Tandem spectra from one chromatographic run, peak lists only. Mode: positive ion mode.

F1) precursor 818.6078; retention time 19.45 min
vs (above 70% of base peak) | 759.5954,184.0579
m (10-30%) | 635.5799

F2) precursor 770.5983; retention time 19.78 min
vs (above 70% of base peak) | 184.0446
m (10-30%) | 185.0175
w (below 10%) | 646.6043,186.0485

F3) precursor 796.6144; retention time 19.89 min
vs (above 70% of base peak) | 184.0488
m (10-30%) | 185.0354
w (below 10%) | 753.6152,737.6598,186.0459

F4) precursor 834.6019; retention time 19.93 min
vs (above 70% of base peak) | 184.0867
m (10-30%) | 775.5883,774.6163
w (below 10%) | 773.6415,651.6436,650.5946,524.3635

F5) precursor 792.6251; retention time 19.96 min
vs (above 70% of base peak) | 184.0740
m (10-30%) | 651.5361,478.3307,104.1072
w (below 10%) | 774.5881,554.3638,479.3346,262.2540

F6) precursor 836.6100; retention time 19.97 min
vs (above 70% of base peak) | 184.0615
m (10-30%) | 185.0383
w (below 10%) | 186.0456

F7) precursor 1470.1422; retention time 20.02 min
vs (above 70% of base peak) | 735.6375,734.8329
m (10-30%) | 749.7089,748.7379,736.5504
w (below 10%) | 1410.1543,918.7677,917.7628,750.6901

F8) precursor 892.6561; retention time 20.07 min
vs (above 70% of base peak) | 834.5927,761.6289
s (30-70%) | 874.7361
m (10-30%) | 760.6401
w (below 10%) | 875.7766,832.7875,794.0247,756.6165,734.7195,730.5439,692.9633,568.5950,550.5996,549.5881,548.6465

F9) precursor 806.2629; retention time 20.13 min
vs (above 70% of base peak) | 237.0802
m (10-30%) | 239.0768,238.0807
w (below 10%) | 313.0952,311.0992,223.0649,163.0609

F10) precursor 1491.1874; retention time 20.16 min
vs (above 70% of base peak) | 943.7336
s (30-70%) | 944.6674,760.6644,731.6713
m (10-30%) | 761.5924,732.6545
w (below 10%) | 775.6699,774.6649,745.6715

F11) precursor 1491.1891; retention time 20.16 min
vs (above 70% of base peak) | 943.6941
s (30-70%) | 760.6501,731.6328
w (below 10%) | 944.6726,774.6530,761.5934,745.6508,732.6052

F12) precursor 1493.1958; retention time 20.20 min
vs (above 70% of base peak) | 945.7675,944.8215,760.6816
s (30-70%) | 943.8445,762.6696,761.6789,734.6670,733.7616,732.7106
m (10-30%) | 946.7399,774.6976,731.7109
w (below 10%) | 1435.1569,917.7743,776.6669,775.7243,763.6479,748.6622,746.6931,745.7306

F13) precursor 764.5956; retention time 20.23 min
vs (above 70% of base peak) | 184.0742
s (30-70%) | 186.0785,185.0778
w (below 10%) | 187.0821,125.0003

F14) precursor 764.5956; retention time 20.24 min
vs (above 70% of base peak) | 184.0565
s (30-70%) | 186.0631,185.0633
m (10-30%) | 764.5903
w (below 10%) | 735.8340,636.9947,188.1783,187.0414

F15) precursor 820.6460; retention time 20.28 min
vs (above 70% of base peak) | 782.5842,184.0217
s (30-70%) | 820.6342,762.6143,761.5547
m (10-30%) | 783.5823
w (below 10%) | 760.8918,749.6262,637.6573

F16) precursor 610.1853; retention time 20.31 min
vs (above 70% of base peak) | 355.0712
s (30-70%) | 285.0108,221.0852
m (10-30%) | 400.9859,299.0628,281.0523,267.0000,239.0959,149.0454
w (below 10%) | 418.9966,415.0386,344.9776,341.0191,326.9668,225.0439,167.0559,147.0662

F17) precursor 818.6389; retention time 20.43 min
vs (above 70% of base peak) | 184.0741
s (30-70%) | 526.3312,504.3474
m (10-30%) | 677.5528,527.3334,507.3644,506.3617,505.3483
w (below 10%) | 789.5050,666.2900,655.5352,618.8214,604.5333,603.5398,588.5429,478.3380,390.3938,343.1971,163.0148,125.0002,95.0854,91.0545

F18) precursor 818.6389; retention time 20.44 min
vs (above 70% of base peak) | 677.6623,676.9999
s (30-70%) | 675.8602,504.3959
m (10-30%) | 760.6089,759.5856,665.8105,526.4144,506.3624,505.3844
w (below 10%) | 801.6356,788.9061,775.5848,690.6893,689.8799,666.6207,663.8142,633.6708,527.3842,516.7566,507.4196,184.0529

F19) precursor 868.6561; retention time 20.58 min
vs (above 70% of base peak) | 810.6078
s (30-70%) | 809.5356,783.5661
m (10-30%) | 808.6270
w (below 10%) | 851.6525,850.7851,824.7791,811.2684,685.4892,612.3723,560.8281,530.5524,526.5511,506.1769,504.4346,502.3554,478.4353,464.3607

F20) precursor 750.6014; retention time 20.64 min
vs (above 70% of base peak) | 184.0741
s (30-70%) | 146.9824
m (10-30%) | 625.5195,185.0777
w (below 10%) | 626.5223,604.5407,603.5379,387.2904,186.0781,125.0003

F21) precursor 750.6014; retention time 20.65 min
vs (above 70% of base peak) | 625.6016,364.2991
s (30-70%) | 626.5723,496.3830,387.3318,184.0901
m (10-30%) | 732.5988,718.6309
w (below 10%) | 609.5754,604.6097,603.6040,392.3074,266.2844,185.0781

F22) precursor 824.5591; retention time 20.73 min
vs (above 70% of base peak) | 162.9563
s (30-70%) | 765.4846,184.0741
m (10-30%) | 824.5504,603.5375
w (below 10%) | 641.4954,546.3251,125.0004

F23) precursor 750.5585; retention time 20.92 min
vs (above 70% of base peak) | 184.0742
m (10-30%) | 185.0777
w (below 10%) | 186.0784,125.0004

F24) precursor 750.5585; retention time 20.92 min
vs (above 70% of base peak) | 184.0561
m (10-30%) | 185.0654
w (below 10%) | 663.5397,626.7048,625.6868,364.3699,186.1540

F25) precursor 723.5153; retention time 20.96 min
vs (above 70% of base peak) | 664.5262,663.5357
s (30-70%) | 705.5482,599.5976
m (10-30%) | 706.5692
w (below 10%) | 700.1268,692.4088,687.5947,647.4637,625.6855,609.4458,608.5154,607.5524,598.7888,581.6035,184.1304

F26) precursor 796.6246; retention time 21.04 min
vs (above 70% of base peak) | 184.0308
s (30-70%) | 737.5294
w (below 10%) | 615.6340,613.5293

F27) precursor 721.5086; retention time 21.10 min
vs (above 70% of base peak) | 184.0403
m (10-30%) | 721.5081,185.1017
w (below 10%) | 186.1675

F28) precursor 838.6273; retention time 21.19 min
vs (above 70% of base peak) | 184.0472
m (10-30%) | 778.6147,185.0309
w (below 10%) | 779.5950,186.0345

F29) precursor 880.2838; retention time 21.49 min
vs (above 70% of base peak) | 237.0802
m (10-30%) | 239.0768,238.0809
w (below 10%) | 313.0979,311.0994,223.0645,207.0694,163.0612

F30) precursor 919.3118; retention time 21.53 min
vs (above 70% of base peak) | 860.6561
s (30-70%) | 861.7477,859.5414,834.6976,818.6804,492.3641
m (10-30%) | 901.6851,884.8575,858.6612,856.5457,833.9077,769.5876,768.6245,493.3002
w (below 10%) | 900.7166,893.8304,855.6382,844.4933,812.3803,789.4716,613.5604,305.9617

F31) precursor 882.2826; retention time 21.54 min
vs (above 70% of base peak) | 237.0804
s (30-70%) | 239.0769,238.0810
m (10-30%) | 240.0779
w (below 10%) | 313.0970,312.1007,311.0992,241.0737,225.0603,224.0636,223.0651,207.0694,163.0608

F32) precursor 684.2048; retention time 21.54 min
vs (above 70% of base peak) | 341.0191
s (30-70%) | 359.0301,355.0713,221.0852
m (10-30%) | 429.0904,400.9861,299.0628,285.0109,281.0524,239.0960,225.0438,149.0455
w (below 10%) | 475.0052,418.9974,415.0388,324.9876,267.0000,266.2850,223.0645,207.0332,167.0561,147.0662

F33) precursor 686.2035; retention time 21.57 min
vs (above 70% of base peak) | 361.0277,343.0168,341.0188,221.0851
s (30-70%) | 431.0881,360.0306,359.0302,357.0688,355.0713,342.0193,225.0438,149.0454
m (10-30%) | 429.0908,402.9830,356.0716,287.0086,285.0107,281.0521,239.0961,223.0799,222.0854,147.0664

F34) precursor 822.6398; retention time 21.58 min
vs (above 70% of base peak) | 184.0438
m (10-30%) | 763.5523
w (below 10%) | 762.5923,639.5486

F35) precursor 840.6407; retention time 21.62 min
vs (above 70% of base peak) | 184.0320
m (10-30%) | 185.0576
w (below 10%) | 840.6292,186.0292

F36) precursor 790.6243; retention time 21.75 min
vs (above 70% of base peak) | 184.0063
m (10-30%) | 185.0340
w (below 10%) | 747.4587,186.0116

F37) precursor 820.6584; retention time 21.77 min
vs (above 70% of base peak) | 184.0740
m (10-30%) | 104.1072
w (below 10%) | 802.6143,506.3631,504.3452,478.3322,125.0002

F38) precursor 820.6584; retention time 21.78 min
vs (above 70% of base peak) | 802.7398
m (10-30%) | 762.6968,761.6588,678.1334,184.0351
w (below 10%) | 811.2701,803.7408,788.7487,679.3187,665.6218,552.3535,532.5263,506.4526,505.3819,504.5101,478.4192

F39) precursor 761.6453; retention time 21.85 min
vs (above 70% of base peak) | 184.0293
m (10-30%) | 742.6852,185.0700
w (below 10%) | 743.7717,186.0764

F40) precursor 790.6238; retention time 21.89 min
vs (above 70% of base peak) | 184.0739
m (10-30%) | 186.0670,185.0899

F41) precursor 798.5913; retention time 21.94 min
vs (above 70% of base peak) | 657.6021
m (10-30%) | 739.5438,738.5668,656.6648,184.0696
w (below 10%) | 655.5983

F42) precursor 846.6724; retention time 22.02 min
vs (above 70% of base peak) | 788.7372,787.6758
m (10-30%) | 828.6718,816.7831,807.7284,705.5671,661.6484
w (below 10%) | 837.4010,834.7789,833.7426,829.4582,826.4928,817.5947,814.4585,808.6873,786.7724,663.6381,534.3462,530.5357,506.5089,504.3510

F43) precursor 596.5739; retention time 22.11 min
vs (above 70% of base peak) | 579.4659
s (30-70%) | 578.4984
m (10-30%) | 577.5308,538.4456,536.3116,523.3730
w (below 10%) | 580.2761,560.9899,552.0339,537.3099,535.2748,522.3896,520.3846,508.2497,507.1270,467.4296,414.7595,412.9038,410.2076,352.3186,281.0529,277.1743

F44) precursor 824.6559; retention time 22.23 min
vs (above 70% of base peak) | 184.0346
m (10-30%) | 765.6179
w (below 10%) | 764.6727,641.6000,185.0311

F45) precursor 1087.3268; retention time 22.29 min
vs (above 70% of base peak) | 1038.1310,1002.8133,739.6292
s (30-70%) | 1068.9595,1057.8673,1056.6157,1043.9968,1005.6616,990.1653,984.6862,942.5521,937.6791,851.7769,831.7377,808.0096,794.6925,455.2136,429.2580,356.3622
m (10-30%) | 1027.7983,707.6431,445.2510

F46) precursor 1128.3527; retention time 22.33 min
vs (above 70% of base peak) | 1111.1411,1084.8541,1068.6835,1043.6005
s (30-70%) | 1110.4154,1070.7727,1065.6779,1040.8169,1027.4659,1012.3613,890.6572,875.2905,872.5408,816.7522,794.6796,787.2523,743.6326,707.3815,648.3381,516.2701,504.3347,430.3618

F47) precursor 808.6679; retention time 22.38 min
vs (above 70% of base peak) | 184.0739
s (30-70%) | 625.5750,185.0778
m (10-30%) | 749.5719,262.2546,186.0780
w (below 10%) | 740.9746,624.5687,616.5366,510.0199,498.0314,441.0645,422.4751,329.0184,280.7909,278.1200,264.2694,224.0452,198.0540,147.0616,146.9825

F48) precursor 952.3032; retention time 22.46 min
vs (above 70% of base peak) | 903.3074
m (10-30%) | 902.6723,237.0912
w (below 10%) | 681.2184,607.1625

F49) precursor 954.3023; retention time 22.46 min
vs (above 70% of base peak) | 237.0801
m (10-30%) | 239.0766,238.0807
w (below 10%) | 311.0992,223.0645,207.0693,163.0609

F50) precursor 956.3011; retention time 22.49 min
vs (above 70% of base peak) | 237.0802
s (30-70%) | 239.0768,238.0807
w (below 10%) | 313.0976,312.1007,311.0982,241.0728,240.0782,223.0645,207.0696,163.0615

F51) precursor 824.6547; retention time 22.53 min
vs (above 70% of base peak) | 184.0308
s (30-70%) | 765.5832
m (10-30%) | 764.6467
w (below 10%) | 763.5597,641.6389,510.3887

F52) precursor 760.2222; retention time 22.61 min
vs (above 70% of base peak) | 281.0523,184.0741
s (30-70%) | 359.0300,341.0191,299.0629,282.0528,221.0853,149.0455
m (10-30%) | 417.0365,416.0395,415.0386,361.0273,360.0308,357.0697,355.0713,343.0172,342.0196,301.0605,300.0634,283.0494,225.0440,147.0663

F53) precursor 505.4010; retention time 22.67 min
vs (above 70% of base peak) | 496.8272,487.4715
s (30-70%) | 488.3488
m (10-30%) | 497.4633,469.4814,447.3868,445.2590,407.5000
w (below 10%) | 477.6837,470.5345,461.2987,460.2932,448.4590,446.3813,431.3468,423.3602,406.8087,399.1117,386.4281,370.9842,283.0103,281.1634

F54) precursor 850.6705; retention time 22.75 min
vs (above 70% of base peak) | 184.0420
w (below 10%) | 791.5973,790.6767,564.4772

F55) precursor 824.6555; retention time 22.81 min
vs (above 70% of base peak) | 184.0836
s (30-70%) | 683.6080
m (10-30%) | 765.5897,764.6128

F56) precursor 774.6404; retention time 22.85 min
vs (above 70% of base peak) | 198.0637,184.0383
w (below 10%) | 757.6084,756.6164,650.6937

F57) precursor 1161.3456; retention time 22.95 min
vs (above 70% of base peak) | 1143.7432,1112.4210
s (30-70%) | 1126.0063,1111.2671,876.6205,833.3633,545.0724,528.3502,429.0938
m (10-30%) | 1142.7360,1116.8646,1102.8463,1085.5421,1019.7839,1017.0182,861.4310,812.9421,807.5297,754.5913,678.6608,503.0779,389.4273

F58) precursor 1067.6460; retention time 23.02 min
vs (above 70% of base peak) | 955.5211,899.4584,843.3964
m (10-30%) | 1011.5850,787.3340

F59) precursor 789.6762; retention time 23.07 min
vs (above 70% of base peak) | 184.0896
m (10-30%) | 771.7512,185.0613
w (below 10%) | 789.6821,733.3798,186.0777

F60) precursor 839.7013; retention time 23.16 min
vs (above 70% of base peak) | 184.0154
m (10-30%) | 821.7675,780.6526,779.7164
w (below 10%) | 810.5243,792.6602,778.6425,762.6044

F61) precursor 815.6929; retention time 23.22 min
vs (above 70% of base peak) | 184.0164
m (10-30%) | 797.7068,185.0246
w (below 10%) | 796.6343,186.0443

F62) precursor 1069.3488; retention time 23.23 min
vs (above 70% of base peak) | 788.6666,787.5402
s (30-70%) | 1013.6206,784.6348,759.6117
m (10-30%) | 1051.8569,928.0521,785.7204,762.0546,729.5743,503.1982
w (below 10%) | 1039.2168,1026.0087,1012.3011,993.5516,952.7107,839.7439,813.8805,760.6453,741.6297,740.6232,418.2543

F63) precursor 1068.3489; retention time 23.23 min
vs (above 70% of base peak) | 787.5015
s (30-70%) | 1012.5806,784.5625
m (10-30%) | 759.5988
w (below 10%) | 1050.9014,1041.5322,1026.7692,1025.4440,1018.8607,1009.7867,984.7713,956.3521,924.7769,850.6873,790.7637,785.1947,772.2534,740.6066,689.4489,636.6911,418.4610,367.1970

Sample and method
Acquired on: LTQ Velos ETD
Method: lipidomics LC-MS/MS positive mode
Run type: pooled QC
Dataset: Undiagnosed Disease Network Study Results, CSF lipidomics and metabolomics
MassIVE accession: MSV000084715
